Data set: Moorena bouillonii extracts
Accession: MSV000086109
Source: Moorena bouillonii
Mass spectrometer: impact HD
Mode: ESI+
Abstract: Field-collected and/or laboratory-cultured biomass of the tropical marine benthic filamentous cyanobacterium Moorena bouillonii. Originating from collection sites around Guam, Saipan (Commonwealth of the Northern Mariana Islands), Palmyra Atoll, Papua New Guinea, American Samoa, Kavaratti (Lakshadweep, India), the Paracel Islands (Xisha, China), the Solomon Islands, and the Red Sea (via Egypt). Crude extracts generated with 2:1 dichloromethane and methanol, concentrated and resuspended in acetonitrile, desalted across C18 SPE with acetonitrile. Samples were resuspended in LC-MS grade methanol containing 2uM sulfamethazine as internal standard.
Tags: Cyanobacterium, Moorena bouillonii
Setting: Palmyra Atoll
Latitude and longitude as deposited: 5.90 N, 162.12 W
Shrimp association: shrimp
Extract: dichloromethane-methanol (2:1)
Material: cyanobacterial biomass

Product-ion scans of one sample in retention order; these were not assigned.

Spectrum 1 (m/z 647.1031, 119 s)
248.0205 2
322.0607 3
391.0331 4
405.0485 8
406.0561 6
454.1012 69
455.1039 14
456.0999 20
457.1025 2
611.1253 100
612.1291 32
613.1240 38
614.1276 7
615.1152 2
647.1028 9

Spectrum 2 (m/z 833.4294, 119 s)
134.0721 3
138.0663 24
139.0685 3
194.0978 4
313.1780 4
321.1316 2
349.1269 13
350.1302 5
366.1548 3
377.1234 19
378.1267 4
472.2001 5
503.2427 3
559.2722 100
560.2746 32
561.2766 12
587.2678 38
588.2723 14
589.2715 3
670.3059 2
688.3155 8
689.3192 3

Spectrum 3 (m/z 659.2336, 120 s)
115.9888 15
123.0903 42
159.0713 55
161.0683 14
198.0394 100
199.0439 11
201.0148 17
213.0520 12
215.0670 69
241.0482 17
359.1092 65
360.1089 14
361.1079 19
387.1045 36
389.1038 16
397.0919 38
415.1042 43
416.1083 11
601.1897 78
602.1932 32
603.1873 36
659.2319 16

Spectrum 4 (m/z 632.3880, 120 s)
100.0835 5
171.9850 10
173.9823 6
184.0225 22
185.0267 6
186.0220 5
200.0203 10
210.1315 24
223.0407 6
225.0556 14
232.1150 7
260.1118 13
350.1490 7
352.1631 12
378.1801 35
379.1872 6
383.0652 6
385.0682 7
479.2686 11
505.2819 12
506.2863 6
632.3878 100

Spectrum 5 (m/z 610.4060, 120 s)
84.9963 5
100.0823 13
155.0480 8
156.1165 11
157.0624 5
182.1359 2
183.0451 3
185.0635 4
196.0794 3
200.1456 4
210.1308 100
211.1334 14
228.1414 6
256.1398 3
282.1552 3
284.1752 3
310.1505 4
312.1682 10
607.1682 2

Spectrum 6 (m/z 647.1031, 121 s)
239.0734 2
248.0194 3
391.0314 6
405.0498 5
406.0546 3
454.1015 63
455.1058 13
456.0991 23
457.1006 3
611.1263 100
612.1290 28
613.1237 34
614.1295 8
615.1210 4
647.1038 8

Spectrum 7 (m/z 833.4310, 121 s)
138.0662 29
139.0691 3
194.0975 3
247.0750 3
313.1799 3
321.1285 3
333.1317 3
349.1282 12
350.1302 3
366.1567 4
377.1226 17
378.1275 5
472.2012 5
503.2444 4
559.2720 100
560.2737 33
561.2719 11
587.2679 36
588.2700 14
589.2715 4
688.3192 8
689.3225 5

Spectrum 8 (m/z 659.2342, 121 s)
123.0907 33
154.0457 11
159.0731 26
161.0697 16
180.0282 10
198.0396 100
199.0420 13
201.0154 20
213.0509 16
215.0667 72
216.0679 10
359.1108 69
360.1142 13
361.1107 15
387.1055 29
397.0952 15
415.1039 48
455.1404 14
601.1904 52
602.1941 30
603.1879 23
659.2293 10

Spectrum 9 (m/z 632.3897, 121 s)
100.0819 12
166.0095 8
171.9842 9
184.0214 29
200.0197 8
210.1319 29
223.0405 8
225.0559 29
228.1420 10
232.1150 10
250.1270 8
260.1112 14
352.1624 28
377.2336 10
378.1802 34
379.1843 14
383.0656 11
385.0658 10
477.2499 8
479.2680 15
505.2829 12
632.3864 100

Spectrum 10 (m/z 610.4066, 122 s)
84.9974 5
96.0120 2
100.0829 21
155.0468 10
156.1156 19
157.0605 3
166.0631 2
182.1360 3
183.0463 5
185.0610 7
196.0787 3
200.1460 5
210.1310 100
211.1344 14
228.1430 6
282.1595 5
310.1548 7
311.1515 2
312.1682 16
323.1835 3

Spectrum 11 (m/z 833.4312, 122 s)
134.0711 5
138.0670 40
139.0708 3
194.0981 5
313.1781 3
321.1333 3
349.1288 14
350.1312 3
366.1562 5
377.1238 16
378.1258 6
398.1813 4
472.2047 7
503.2455 4
559.2717 100
560.2749 39
561.2760 15
587.2677 37
588.2676 16
589.2714 5
688.3180 7
689.3177 4

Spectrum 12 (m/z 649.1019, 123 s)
210.1299 3
248.0170 4
366.1804 3
391.0326 4
405.0464 6
406.0532 3
412.0889 2
418.1272 2
454.1013 58
455.1043 14
456.0977 24
457.1020 7
532.3671 4
537.3521 4
550.3807 6
611.1257 100
612.1284 29
613.1236 38
614.1281 14
615.1298 5
647.1003 10
649.1004 10
